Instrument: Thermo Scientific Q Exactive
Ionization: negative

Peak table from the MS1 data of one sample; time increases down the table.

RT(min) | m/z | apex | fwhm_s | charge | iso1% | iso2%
16.36 | 100.023 | 4.7e4 | 8 | - | - | -
16.38 | 175.946 | 8.0e4 | 124 | - | - | -
16.42 | 119.077 | 4.3e5 | 9 | - | - | -
16.42 | 122.025 | 9.7e4 | 4 | - | - | -
16.44 | 135.045 | 1.0e5 | 19 | - | - | -
16.46 | 122.025 | 1.5e5 | 12 | - | - | -
16.46 | 144.045 | 1.4e5 | 2 | - | - | -
16.46 | 224.165 | 8.6e4 | 4 | - | - | -
16.46 | 111.057 | 7.6e4 | 7 | - | - | -
16.46 | 138.980 | 5.7e4 | 5 | - | - | -
16.46 | 119.050 | 5.0e4 | 5 | - | - | -
16.47 | 118.993 | 2.0e5 | 4 | - | - | -
16.48 | 274.872 | 2.3e5 | 87 | - | - | -
16.53 | 264.109 | 7.0e4 | 8 | - | - | -
16.55 | 97.000 | 1.4e5 | 11 | - | - | -
16.55 | 155.064 | 6.0e4 | 21 | - | - | -
16.56 | 119.077 | 4.1e5 | 8 | - | - | -
16.56 | 372.971 | 7.5e4 | 44 | - | - | -
16.56 | 174.937 | 5.5e4 | 91 | - | - | -
16.57 | 116.983 | 5.0e4 | 117 | - | - | -
16.59 | 234.098 | 1.4e5 | 2 | - | - | -
16.59 | 160.061 | 1.4e5 | 2 | - | - | -
16.59 | 185.093 | 1.3e5 | 2 | - | - | -
16.59 | 204.087 | 1.1e5 | 3 | - | - | -
16.59 | 169.098 | 1.1e5 | 2 | - | - | -
16.59 | 141.067 | 8.7e4 | 2 | - | - | -
16.59 | 94.990 | 8.3e4 | 7 | - | - | -
16.59 | 195.087 | 4.7e4 | 8 | - | - | -
16.64 | 119.076 | 3.7e5 | 5 | - | - | -
16.67 | 106.041 | 2.5e5 | 2 | - | - | -
16.67 | 120.041 | 5.9e4 | 5 | - | - | -
16.68 | 96.939 | 1.3e5 | 17 | - | - | -
16.77 | 118.993 | 3.7e5 | 4 | 1 | 7 | -
16.84 | 98.967 | 1.5e5 | 7 | - | - | -
16.84 | 97.001 | 1.2e5 | 5 | - | - | -
16.86 | 96.939 | 1.2e5 | 8 | - | - | -
16.87 | 118.051 | 4.2e5 | 7 | 1 | 5 | -
16.87 | 92.011 | 2.2e5 | 2 | - | - | -
16.87 | 122.025 | 1.7e5 | 19 | - | - | -
16.87 | 94.991 | 1.4e5 | 4 | - | - | -
16.87 | 72.993 | 1.3e5 | 3 | - | - | -
16.87 | 131.035 | 1.2e5 | 14 | - | - | -
16.87 | 220.082 | 1.1e5 | 3 | - | - | -
16.87 | 195.087 | 5.5e4 | 5 | - | - | -
16.87 | 89.051 | 4.8e4 | 18 | - | - | -
16.88 | 118.993 | 4.5e5 | 6 | - | - | -
16.91 | 176.944 | 5.6e4 | 119 | - | - | -
16.93 | 118.994 | 1.8e5 | 3 | - | - | -
16.95 | 156.998 | 2.9e5 | 71 | - | - | -
17.00 | 95.976 | 4.9e4 | 80 | - | - | -
17.01 | 159.103 | 4.6e5 | 2 | - | - | -
17.01 | 143.071 | 4.4e5 | 2 | - | - | -
17.01 | 173.118 | 3.9e5 | 2 | - | - | -
17.01 | 117.056 | 3.8e5 | 2 | - | - | -
17.01 | 264.109 | 3.5e5 | 2 | - | - | -
17.01 | 253.144 | 3.0e5 | 2 | - | - | -
17.01 | 145.087 | 2.9e5 | 2 | - | - | -
17.01 | 204.087 | 2.8e5 | 2 | - | - | -
17.01 | 111.057 | 2.7e5 | 2 | - | - | -
17.01 | 137.036 | 2.7e5 | 5 | - | - | -
17.01 | 234.098 | 2.7e5 | 2 | - | - | -
17.01 | 144.045 | 2.6e5 | 2 | - | - | -
17.01 | 235.181 | 2.6e5 | 2 | - | - | -
17.01 | 136.040 | 2.6e5 | 2 | - | - | -
17.01 | 144.067 | 2.6e5 | 2 | - | - | -
17.01 | 112.041 | 2.6e5 | 3 | - | - | -
17.01 | 122.025 | 2.4e5 | 5 | - | - | -
17.01 | 213.149 | 2.3e5 | 2 | - | - | -
17.01 | 185.118 | 2.3e5 | 2 | - | - | -
17.01 | 271.228 | 2.2e5 | 4 | - | - | -
17.01 | 124.052 | 2.2e5 | 3 | - | - | -
17.01 | 211.097 | 2.1e5 | 2 | - | - | -
17.01 | 199.134 | 2.0e5 | 2 | - | - | -
17.01 | 165.067 | 2.0e5 | 2 | - | - | -
17.01 | 138.067 | 1.9e5 | 3 | - | - | -
17.01 | 158.082 | 1.9e5 | 2 | - | - | -
17.01 | 130.051 | 1.9e5 | 2 | - | - | -
17.01 | 114.056 | 1.8e5 | 2 | - | - | -
17.01 | 185.082 | 1.8e5 | 2 | - | - | -
17.01 | 132.057 | 1.8e5 | 4 | - | - | -
17.01 | 110.025 | 1.7e5 | 3 | - | - | -
17.01 | 187.097 | 1.7e5 | 2 | - | - | -
17.01 | 151.051 | 1.7e5 | 2 | - | - | -
17.01 | 172.098 | 1.6e5 | 3 | - | - | -
17.01 | 139.051 | 1.6e5 | 3 | - | - | -
17.01 | 118.030 | 1.5e5 | 2 | - | - | -
17.01 | 185.093 | 1.5e5 | 5 | - | - | -
17.01 | 228.160 | 1.5e5 | 2 | - | - | -
17.01 | 183.102 | 1.4e5 | 2 | - | - | -
17.01 | 137.072 | 1.4e5 | 2 | - | - | -
17.01 | 241.181 | 1.4e5 | 3 | - | - | -
17.01 | 142.051 | 1.4e5 | 5 | - | - | -
17.01 | 171.077 | 1.3e5 | 3 | - | - | -
17.01 | 92.025 | 1.3e5 | 2 | - | - | -
17.01 | 145.067 | 1.2e5 | 4 | - | - | -
17.01 | 297.243 | 1.2e5 | 2 | - | - | -
17.01 | 125.036 | 1.2e5 | 2 | - | - | -
17.01 | 153.067 | 1.2e5 | 2 | - | - | -
17.01 | 171.066 | 1.2e5 | 26 | - | - | -
17.01 | 138.056 | 1.2e5 | 4 | - | - | -
